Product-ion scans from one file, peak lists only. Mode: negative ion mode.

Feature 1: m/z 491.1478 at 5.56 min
449.218 315
491.149 999

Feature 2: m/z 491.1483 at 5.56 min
491.149 999
491.228 192
491.303 741

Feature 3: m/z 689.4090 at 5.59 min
285.207 43
385.271 339
386.274 75
626.414 334
627.417 115
662.391 999
663.394 362
664.389 345
665.391 110
672.419 294
673.422 102
689.409 133

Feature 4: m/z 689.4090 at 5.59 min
61.988 999
484.277 39
689.410 292

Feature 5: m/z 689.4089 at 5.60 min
61.988 999

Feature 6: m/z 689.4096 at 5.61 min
61.988 999
484.278 32
689.410 327

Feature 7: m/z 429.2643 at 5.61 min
429.264 999

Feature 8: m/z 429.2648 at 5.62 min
208.074 95
429.267 999

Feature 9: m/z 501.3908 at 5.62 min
501.391 999

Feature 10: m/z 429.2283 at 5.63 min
208.074 999

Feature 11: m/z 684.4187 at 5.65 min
501.176 89
594.387 848
595.390 296
596.393 62
630.364 134
631.367 47
632.361 41
640.392 999
641.395 372
642.398 84
657.382 35

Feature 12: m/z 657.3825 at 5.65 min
61.988 999

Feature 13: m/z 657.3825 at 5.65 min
61.988 999

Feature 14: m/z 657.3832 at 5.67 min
61.988 999
594.388 38
657.384 315

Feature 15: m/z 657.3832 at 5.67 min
61.988 999
594.388 46
657.384 300

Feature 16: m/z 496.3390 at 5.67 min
496.339 999

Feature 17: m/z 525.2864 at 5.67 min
525.286 999

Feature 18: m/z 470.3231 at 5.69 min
359.280 38
415.249 213
416.252 56
470.323 999

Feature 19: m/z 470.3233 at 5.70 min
72.045 36
129.067 61
130.087 34
193.135 87
194.138 69
210.161 75
211.165 56
228.172 96
229.175 81
267.183 39
268.186 48
285.193 34
286.197 43
323.209 46
324.212 102
341.220 468
342.223 999

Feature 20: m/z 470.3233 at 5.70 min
130.087 182
214.158 72
300.156 48
327.204 172
328.207 312
341.220 71
342.224 165
470.324 999

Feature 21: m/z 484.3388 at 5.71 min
484.339 999

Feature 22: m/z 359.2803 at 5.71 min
359.280 999

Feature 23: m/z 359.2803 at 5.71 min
75.009 107
359.281 999

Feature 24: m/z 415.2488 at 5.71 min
415.249 999

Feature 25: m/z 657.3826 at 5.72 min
61.988 999
657.383 233

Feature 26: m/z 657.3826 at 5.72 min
61.988 999
594.388 38
657.383 248

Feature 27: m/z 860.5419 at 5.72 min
96.960 999
265.148 969

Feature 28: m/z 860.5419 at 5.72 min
96.960 998
265.148 999

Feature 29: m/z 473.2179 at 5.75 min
59.014 583
87.009 955
431.207 752
473.222 999

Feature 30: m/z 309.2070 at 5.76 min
293.212 240
309.207 999

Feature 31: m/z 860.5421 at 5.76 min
96.960 999
265.148 919

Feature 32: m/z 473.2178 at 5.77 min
87.009 256
431.207 353
473.224 999

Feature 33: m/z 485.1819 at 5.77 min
85.029 302
130.087 302
367.119 283
453.156 339
485.183 999

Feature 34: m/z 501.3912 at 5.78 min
159.114 42
267.176 37
311.167 38
355.155 64
367.192 112
411.182 115
441.370 113
455.172 999
501.392 56

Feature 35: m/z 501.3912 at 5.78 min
159.114 47
267.175 37
311.164 34
355.156 53
367.192 113
411.182 134
441.370 110
455.172 999
501.392 62

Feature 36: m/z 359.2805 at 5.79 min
359.280 999

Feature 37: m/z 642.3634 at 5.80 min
642.364 999

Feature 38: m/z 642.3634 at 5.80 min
327.204 66
328.207 40
471.345 32
594.388 53
595.393 50
596.394 999
606.387 260
642.356 319

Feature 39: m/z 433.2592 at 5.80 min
433.259 999

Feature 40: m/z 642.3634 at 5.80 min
172.109 33
309.194 30
327.203 91
328.207 43
329.209 31
471.346 37
481.342 33
594.389 56
595.390 50
596.394 999
606.388 413
642.354 402

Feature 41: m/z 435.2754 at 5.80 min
435.275 999

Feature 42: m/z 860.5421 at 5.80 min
96.960 110
265.148 999
860.544 91

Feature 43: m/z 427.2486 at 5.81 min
177.056 588
208.074 999

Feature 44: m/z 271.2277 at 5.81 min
112.986 96
116.929 30
174.956 72
229.181 58
265.148 999
266.151 126
267.144 43
271.228 30

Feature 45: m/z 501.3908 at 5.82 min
501.391 999

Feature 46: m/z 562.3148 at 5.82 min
562.315 999

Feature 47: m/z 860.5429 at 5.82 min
96.960 114
265.148 999
860.544 94

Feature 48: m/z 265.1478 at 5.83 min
96.960 999
265.148 691

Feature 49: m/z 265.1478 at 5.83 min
96.960 999
265.148 584

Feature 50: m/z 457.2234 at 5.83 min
457.224 999

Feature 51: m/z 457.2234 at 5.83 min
73.029 94
103.055 72
117.020 874
123.082 86
130.043 100
131.050 999
175.040 171
313.181 721
357.170 167
369.206 191
413.186 146
457.227 649

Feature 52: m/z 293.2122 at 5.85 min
293.212 999

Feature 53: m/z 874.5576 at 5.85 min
96.960 999
265.148 892

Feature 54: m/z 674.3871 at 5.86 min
341.219 78
396.225 65
608.403 429
620.402 52
638.414 172
674.395 999

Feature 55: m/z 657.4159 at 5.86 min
341.220 86
342.222 158
343.225 147
344.228 91
486.364 65
609.406 117
610.409 77
611.411 999

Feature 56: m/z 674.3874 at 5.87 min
327.204 35
341.220 44
396.226 71
608.404 481
620.403 51
638.415 169
674.394 999

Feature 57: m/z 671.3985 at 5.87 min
608.403 999
609.406 353
610.409 74
644.380 477
645.383 170
646.378 163
647.380 56
654.408 907
655.411 346
656.414 76
671.398 121

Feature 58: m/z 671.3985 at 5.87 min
61.988 999
608.404 36
671.400 287

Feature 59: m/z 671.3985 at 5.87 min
61.988 999
671.400 249

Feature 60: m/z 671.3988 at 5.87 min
61.988 999
608.404 40
671.398 316

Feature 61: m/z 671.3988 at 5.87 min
61.988 999
255.233 65

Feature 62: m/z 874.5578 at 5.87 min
96.960 119
265.148 999
874.559 77

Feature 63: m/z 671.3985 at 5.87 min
61.988 999
152.996 33
255.233 69
391.226 39
608.403 31

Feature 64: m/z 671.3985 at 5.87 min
61.988 999
78.959 40
152.996 61
255.233 138
279.233 42
391.226 61
608.404 42
671.401 260

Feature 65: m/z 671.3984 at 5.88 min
61.988 999
78.959 54
152.996 36
255.233 59
391.226 34

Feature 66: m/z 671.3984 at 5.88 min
61.988 999
78.959 103
152.996 59
255.233 95
391.226 56

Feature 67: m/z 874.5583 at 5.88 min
874.558 999

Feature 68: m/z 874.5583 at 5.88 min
96.960 113
265.148 999
874.559 119

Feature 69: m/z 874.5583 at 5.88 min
96.960 124
265.148 999
874.559 92

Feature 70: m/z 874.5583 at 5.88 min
96.960 114
265.148 999
874.559 82

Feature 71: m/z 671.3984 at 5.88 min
61.988 999
78.959 45
255.233 46

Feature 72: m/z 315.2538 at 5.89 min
141.129 69
315.254 999

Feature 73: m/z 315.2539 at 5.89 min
297.243 53
315.254 999

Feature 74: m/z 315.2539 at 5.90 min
311.223 373
315.254 999
